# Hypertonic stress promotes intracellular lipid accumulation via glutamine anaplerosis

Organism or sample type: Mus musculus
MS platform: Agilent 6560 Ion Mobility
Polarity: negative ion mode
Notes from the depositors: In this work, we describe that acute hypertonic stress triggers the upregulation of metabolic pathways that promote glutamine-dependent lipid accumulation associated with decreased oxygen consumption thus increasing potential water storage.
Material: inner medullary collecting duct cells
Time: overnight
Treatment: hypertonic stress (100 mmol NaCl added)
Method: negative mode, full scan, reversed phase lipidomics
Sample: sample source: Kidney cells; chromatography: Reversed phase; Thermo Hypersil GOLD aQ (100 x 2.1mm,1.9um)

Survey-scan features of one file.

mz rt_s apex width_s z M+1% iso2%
615.032 709 1.0e4 65 - - -
577.027 709 1.0e4 65 - - -
242.990 709 1.0e4 36 - - -
637.033 709 9.8e3 67 - - -
337.000 709 9.7e3 9 - - -
647.035 709 9.5e3 51 - - -
393.010 709 9.5e3 52 - - -
823.049 709 8.8e3 67 - - -
727.040 709 8.8e3 67 - - -
795.047 709 8.7e3 66 - - -
881.055 709 8.5e3 66 - - -
273.007 709 8.2e3 17 - - -
865.053 709 8.2e3 63 - - -
911.057 709 7.9e3 63 - - -
895.056 709 7.7e3 60 - - -
373.010 710 1.4e4 65 - - -
236.997 710 1.2e4 52 - - -
497.021 710 1.2e4 65 - - -
547.024 710 1.2e4 67 - - -
747.043 710 1.1e4 32 - - -
230.987 710 1.0e4 13 - - -
343.005 710 1.0e4 40 - - -
767.045 710 1.0e4 69 - - -
459.018 710 1.0e4 66 - - -
779.047 710 9.9e3 62 - - -
621.033 710 9.7e3 67 - - -
605.031 710 9.7e3 65 - - -
836.545 710 9.5e3 8 2 92 -
681.037 710 9.5e3 70 - - -
735.043 710 9.4e3 67 - - -
231.004 710 9.4e3 13 - - -
533.024 710 9.4e3 67 - - -
693.602 710 9.0e3 65 - - -
845.051 710 8.0e3 63 - - -
903.057 710 7.9e3 66 - - -
311.004 710 7.8e3 41 - - -
239.059 711 2.0e4 7 - - -
165.040 711 2.0e4 7 - - -
339.007 711 1.3e4 65 - - -
280.998 711 1.2e4 52 - - -
395.011 711 1.1e4 63 - - -
473.015 711 1.1e4 50 - - -
445.016 711 1.0e4 64 - - -
583.029 711 1.0e4 65 - - -
549.023 711 1.0e4 65 - - -
304.997 711 9.9e3 25 - - -
375.005 711 9.7e3 8 - - -
327.004 711 9.6e3 43 - - -
489.019 711 9.3e3 57 - - -
833.051 711 9.0e3 63 - - -
765.045 711 8.9e3 64 - - -
785.047 711 8.9e3 67 - - -
176.998 711 8.7e3 9 - - -
229.144 711 8.6e3 17 - - -
305.019 711 8.5e3 13 - - -
230.996 711 8.4e3 18 - - -
921.058 711 7.8e3 69 - - -
531.020 712 1.1e4 66 - - -
301.003 712 9.8e3 34 - - -
276.997 712 9.7e3 18 - - -
499.019 712 9.6e3 68 - - -
553.025 712 9.0e3 63 - - -
254.996 712 8.8e3 5 - - -
805.048 712 8.7e3 67 - - -
724.495 712 7.8e3 5 - - -
889.055 712 7.8e3 63 - - -
838.563 713 2.4e4 16 1 65 -
786.534 713 1.6e4 4 - - -
333.008 713 1.1e4 63 - - -
595.028 713 1.0e4 62 - - -
723.040 713 1.0e4 69 - - -
485.019 713 9.9e3 68 - - -
717.041 713 9.8e3 65 - - -
298.994 713 9.7e3 7 - - -
691.037 713 9.4e3 68 - - -
847.051 713 9.4e3 65 - - -
849.053 713 9.2e3 65 - - -
673.528 713 8.9e3 5 - - -
263.009 713 8.7e3 7 - - -
861.053 713 8.5e3 56 - - -
244.995 713 8.5e3 6 - - -
839.505 714 1.7e4 8 - - -
286.999 714 1.3e4 40 - - -
435.013 714 1.1e4 33 - - -
643.034 714 1.1e4 53 - - -
653.036 714 9.5e3 45 - - -
608.569 714 9.0e3 30 - - -
855.052 714 8.4e3 68 - - -
307.004 715 1.1e4 66 - - -
683.037 715 1.0e4 67 - - -
749.044 715 1.0e4 44 - - -
755.044 715 9.0e3 67 - - -
896.553 717 2.4e4 9 1 82 -
1577.081 717 1.1e4 7 1 94 -
923.058 717 7.8e3 47 - - -
918.547 718 2.2e4 9 1 51 -
563.540 718 1.9e4 24 1 42 -
1634.117 718 1.7e4 7 1 92 53
1603.095 718 1.3e4 22 1 84 75
1658.127 718 1.2e4 5 1 75 65
620.570 718 1.0e4 24 - - -
778.553 719 1.1e4 27 - - -
487.024 720 8.7e3 10 - - -
653.036 720 7.7e3 25 - - -
700.493 721 1.5e4 21 - - -
651.590 721 1.0e4 28 - - -
898.554 721 1.0e4 11 2 76 -
822.531 721 8.6e3 6 - - -
831.051 721 8.5e3 65 - - -
254.987 721 8.5e3 11 - - -
944.563 722 9.8e3 7 - - -
841.521 723 2.1e4 21 - - -
508.477 723 1.5e4 8 - - -
1537.063 723 8.6e3 9 1 100 -
879.054 723 7.9e3 67 - - -
1519.083 723 7.7e3 9 - - -
931.059 723 7.7e3 63 - - -
895.568 724 2.4e4 10 - - -
1529.081 725 1.0e4 18 - - -
937.543 725 9.5e3 6 - - -
633.581 725 7.9e3 10 - - -
1572.117 726 1.4e4 6 1 87 -
1548.080 726 1.1e4 13 1 97 -
780.573 726 8.6e3 4 - - -
1546.098 726 8.5e3 5 1 94 -
534.489 727 1.6e4 7 1 48 -
1496.084 728 2.4e4 8 1 94 45
1530.080 728 2.2e4 9 1 75 42
835.562 728 1.9e4 10 - - -
1611.105 728 1.8e4 7 1 90 57
1504.073 728 1.6e4 9 1 83 -
1627.102 728 1.0e4 15 1 69 -
1651.101 728 8.0e3 4 - - -
1514.078 728 7.8e3 5 - - -
1481.089 729 2.0e4 6 - - -
902.591 729 1.2e4 19 - - -
453.013 729 8.8e3 17 - - -
1541.097 730 1.4e4 10 1 87 -
1488.064 730 1.4e4 7 1 135 108
1495.059 730 9.5e3 6 - - -
1524.103 730 8.3e3 7 - - -
1502.066 730 8.2e3 5 1 107 -
848.572 731 1.3e4 13 - - -
806.586 731 8.7e3 6 - - -
670.482 732 1.3e4 25 - - -
565.552 732 1.0e4 13 - - -
564.543 732 9.2e3 6 - - -
527.021 732 8.9e3 8 - - -
236.997 732 8.8e3 10 - - -
311.169 732 8.2e3 10 - - -
795.524 732 8.0e3 4 - - -
905.056 732 8.0e3 64 - - -
355.009 732 7.9e3 17 - - -
903.593 732 7.7e3 9 - - -
1601.086 733 2.2e4 12 1 90 -
637.575 733 1.6e4 36 - - -
593.409 733 1.4e4 59 - - -
789.041 733 9.6e3 13 - - -
481.014 733 9.3e3 22 - - -
349.007 733 8.9e3 14 - - -
663.592 733 8.9e3 38 - - -
1634.081 733 8.8e3 11 1 106 -
829.051 733 8.5e3 10 - - -
269.000 733 8.5e3 18 - - -
335.002 733 8.4e3 23 - - -
913.058 733 7.9e3 59 - - -
309.001 733 7.9e3 13 - - -
677.608 734 1.6e4 29 1 52 -
721.042 734 8.4e3 9 - - -
672.496 734 8.2e3 14 - - -
389.009 734 8.1e3 14 - - -
906.614 735 1.5e4 7 - - -
1555.095 735 1.0e4 17 1 95 -
401.009 735 1.0e4 23 - - -
743.043 735 8.8e3 12 - - -
259.001 735 8.3e3 13 - - -
443.012 735 7.9e3 9 - - -
1641.094 736 2.3e4 6 1 98 -
593.550 736 2.2e4 9 1 38 -
820.550 736 2.0e4 40 1 48 -
1581.109 736 9.2e3 5 1 119 77
1565.068 737 1.8e4 6 1 91 -
1667.108 737 1.6e4 7 1 115 58
1634.132 738 1.9e4 5 1 96 57
920.563 738 1.6e4 8 1 58 -
691.509 738 1.3e4 11 - - -
673.484 738 1.2e4 11 - - -
1543.107 738 1.1e4 15 - - -
705.515 739 1.9e4 7 1 42 -
1382.814 739 1.3e4 7 1 78 -
1506.089 739 1.2e4 16 1 60 -
1520.080 740 1.0e4 7 1 107 -
768.526 741 1.2e4 19 - - -
1445.046 741 8.9e3 4 - - -
662.476 741 8.8e3 6 - - -
1547.094 742 1.6e4 8 - - -
1611.133 742 1.6e4 13 1 53 -
732.483 742 1.4e4 13 - - -
731.531 742 1.3e4 7 - - -
1546.089 742 9.3e3 8 - - -
806.495 742 9.2e3 8 - - -
784.587 742 8.7e3 4 - - -
849.564 742 1.7e4 12 - - -
737.537 744 1.4e4 11 - - -
1625.066 744 7.9e3 6 1 106 -
1391.058 745 1.8e4 6 1 85 40
1575.066 745 8.3e3 5 1 98 -
722.617 746 2.1e4 10 1 57 -
850.620 746 1.8e4 7 1 43 -
1651.079 746 1.7e4 6 1 94 54
1693.124 746 8.1e3 12 1 102 63
1522.077 747 2.4e4 20 1 100 -
1502.142 747 1.5e4 8 1 86 -
832.558 747 1.3e4 7 1 55 -
1520.273 747 1.0e4 6 1 100 50
1573.145 747 9.1e3 4 - - -
675.535 748 2.5e4 8 1 50 -
1417.073 748 1.6e4 8 1 85 47
1512.060 748 1.5e4 5 1 92 -
1601.066 748 1.2e4 8 1 109 -
1564.118 749 1.8e4 15 - - -
912.629 749 1.7e4 6 1 53 -
1583.055 749 1.1e4 6 - - -
848.544 749 8.2e3 8 - - -
1567.086 750 2.3e4 13 1 84 -
1462.029 750 1.4e4 7 1 105 -
1599.178 750 8.2e3 8 1 84 -
798.559 751 2.3e4 11 - - -
1609.069 751 1.8e4 8 1 119 -
1520.055 751 1.5e4 7 1 108 -
1475.089 751 1.5e4 11 1 128 -
721.502 752 1.5e4 8 - - -
1577.079 752 1.1e4 17 - - -
585.484 752 9.9e3 4 - - -
1271.015 753 1.4e4 4 1 82 -
1636.091 753 1.2e4 16 - - -
1420.040 753 1.2e4 17 1 92 47
840.516 753 1.1e4 7 - - -
1603.097 753 1.0e4 22 - - -
815.505 754 2.0e4 12 - - -
522.489 754 1.9e4 8 1 46 -
718.523 754 1.3e4 19 - - -
1540.107 757 2.3e4 9 - - -
1464.043 757 1.2e4 15 1 79 -
649.559 757 1.1e4 8 - - -
1653.126 757 9.7e3 10 1 95 71
1628.116 757 8.8e3 24 - - -
743.541 758 2.2e4 23 - - -
1565.117 758 1.5e4 19 1 125 79
904.575 758 1.5e4 14 1 54 -
726.511 758 1.2e4 9 - - -
1524.086 759 1.5e4 26 1 82 -
357.003 759 8.4e3 12 - - -
467.014 759 8.3e3 19 - - -
239.059 760 1.7e4 7 - - -
1647.141 760 9.8e3 16 - - -
1549.095 760 9.7e3 14 1 72 62
1491.069 760 8.9e3 7 1 125 -
611.030 760 7.9e3 15 - - -
165.041 761 2.4e4 8 - - -
313.078 761 1.4e4 6 - - -
841.522 761 1.1e4 13 - - -
930.579 761 9.8e3 5 - - -
373.010 761 8.4e3 17 - - -
309.000 761 8.3e3 45 - - -
579.026 761 8.3e3 48 - - -
391.006 761 8.0e3 26 - - -
527.024 761 8.0e3 50 - - -
531.019 761 7.8e3 8 - - -
194.989 761 7.7e3 18 - - -
395.007 761 7.7e3 12 - - -
744.539 762 1.7e4 9 - - -
612.521 762 1.5e4 10 2 49 -
842.530 762 1.2e4 9 - - -
351.006 762 1.0e4 16 - - -
725.041 762 8.2e3 17 - - -
563.024 762 8.0e3 40 - - -
607.030 762 8.0e3 52 - - -
631.030 762 7.8e3 23 - - -
815.049 762 7.7e3 27 - - -
459.020 762 7.7e3 8 - - -
896.564 763 2.5e4 14 - - -
782.497 763 2.3e4 12 1 56 -
1518.080 763 2.1e4 8 1 91 50
732.516 763 2.1e4 8 1 51 -
607.566 763 1.2e4 15 - - -
832.513 763 1.1e4 15 - - -
594.511 763 1.1e4 8 - - -
647.598 763 1.0e4 23 - - -
735.650 763 9.0e3 49 - - -
741.040 763 9.0e3 21 - - -
545.024 763 8.6e3 23 - - -
597.029 763 8.5e3 20 - - -
339.007 763 8.4e3 12 - - -
747.043 763 8.4e3 39 - - -
739.043 763 8.2e3 49 - - -
547.019 763 8.2e3 6 - - -
503.018 763 8.0e3 9 - - -
515.020 763 7.9e3 26 - - -
797.050 763 7.9e3 11 - - -
423.011 763 7.9e3 35 - - -
474.286 763 7.9e3 33 - - -
559.026 763 7.8e3 21 - - -
851.578 763 7.7e3 23 - - -
319.001 763 7.7e3 22 - - -
855.053 763 7.7e3 13 - - -
841.579 764 2.0e4 15 1 38 -
665.608 764 2.0e4 34 1 52 -
758.526 764 1.7e4 11 1 46 -
808.516 764 1.2e4 6 1 54 -
1612.138 764 1.1e4 6 1 94 -
431.013 764 8.6e3 19 - - -
477.021 764 8.2e3 12 - - -
399.010 764 8.1e3 46 - - -
701.037 764 8.1e3 20 - - -
307.004 764 7.9e3 14 - - -
587.027 764 7.8e3 15 - - -
433.014 764 7.8e3 25 - - -
555.023 764 7.7e3 27 - - -
1544.100 765 1.9e4 8 1 91 51
770.536 765 1.9e4 10 1 49 -
665.553 765 1.2e4 5 - - -
1578.100 765 9.5e3 22 1 79 -
589.556 765 8.0e3 7 - - -
1629.123 765 7.9e3 24 - - -
1570.126 766 1.9e4 20 - - -
661.557 766 1.8e4 18 1 62 -
367.358 766 1.6e4 6 - - -
1526.098 766 1.1e4 25 - - -
1552.095 766 1.0e4 13 1 104 -
1604.112 766 8.6e3 20 - - -
1488.080 768 2.4e4 7 1 97 85
1589.180 768 2.4e4 8 1 97 -
1454.067 768 1.7e4 10 1 106 56
1484.037 770 1.6e4 9 1 91 -
1427.098 770 1.4e4 13 1 90 47
1464.070 770 1.2e4 17 - - -
1527.141 771 2.2e4 8 1 102 -
1539.137 771 1.8e4 13 1 118 -
1618.197 771 9.7e3 14 1 83 -
795.590 772 2.0e4 11 - - -
1433.071 772 1.6e4 7 1 79 44
1487.127 772 1.1e4 7 - - -
708.545 773 2.4e4 7 - - -
1583.175 773 1.8e4 22 - - -
1495.109 773 1.6e4 27 - - -
817.521 773 1.5e4 11 - - -
1438.059 773 1.4e4 9 1 96 -
833.577 773 1.4e4 8 - - -
1465.076 773 1.2e4 16 - - -
1459.086 773 8.8e3 6 1 89 -
1611.087 774 2.4e4 12 1 100 74
1500.089 774 2.2e4 14 - - -
1585.075 774 1.7e4 10 1 87 -
1637.104 774 1.2e4 28 1 89 -
1631.185 775 1.2e4 5 - - -
1396.016 775 1.0e4 5 1 80 -
955.552 775 7.9e3 10 - - -
1569.162 776 1.6e4 10 - - -
663.625 776 1.4e4 15 1 44 -
1422.032 776 1.1e4 6 1 89 -
1587.104 776 1.1e4 11 - - -
858.545 776 8.2e3 13 - - -
1620.123 776 7.8e3 4 - - -
1491.093 777 1.9e4 17 - - -
929.537 777 1.7e4 9 1 51 -
1624.165 777 1.0e4 22 1 76 -
1596.154 778 1.8e4 12 1 93 -
1629.129 778 1.8e4 8 1 100 -
1570.151 779 2.4e4 12 1 87 -
1467.096 779 2.3e4 21 - - -
1584.155 779 1.9e4 11 1 89 -
1451.091 779 1.2e4 12 - - -
1512.075 779 8.6e3 18 - - -
1553.108 779 7.7e3 8 - - -
1632.189 780 2.2e4 9 1 110 65
1440.076 780 2.1e4 15 1 92 -
1554.131 780 2.1e4 11 - - -
661.613 780 1.9e4 20 1 49 -
1528.116 780 1.8e4 8 - - -
1622.166 780 1.4e4 15 - - -
1450.063 780 1.2e4 10 - - -
859.553 780 8.2e3 14 1 65 -
1505.134 781 2.0e4 25 - - -
1648.177 781 8.2e3 11 1 105 -
1452.095 782 1.3e4 15 1 76 -
1490.128 782 1.2e4 4 - - -
1489.147 782 1.1e4 7 - - -
1262.041 782 9.6e3 4 1 94 -
1466.091 783 2.5e4 20 - - -
1515.162 783 1.9e4 14 1 85 -
1558.145 783 1.7e4 27 - - -
1288.056 783 1.2e4 5 1 84 -
291.006 783 8.8e3 28 - - -
594.512 784 1.0e4 8 - - -
1300.074 784 9.6e3 4 1 88 -
194.989 784 7.8e3 9 - - -
1454.111 785 2.2e4 12 1 85 50
1390.064 785 1.2e4 9 1 107 104
851.599 785 9.0e3 14 - - -
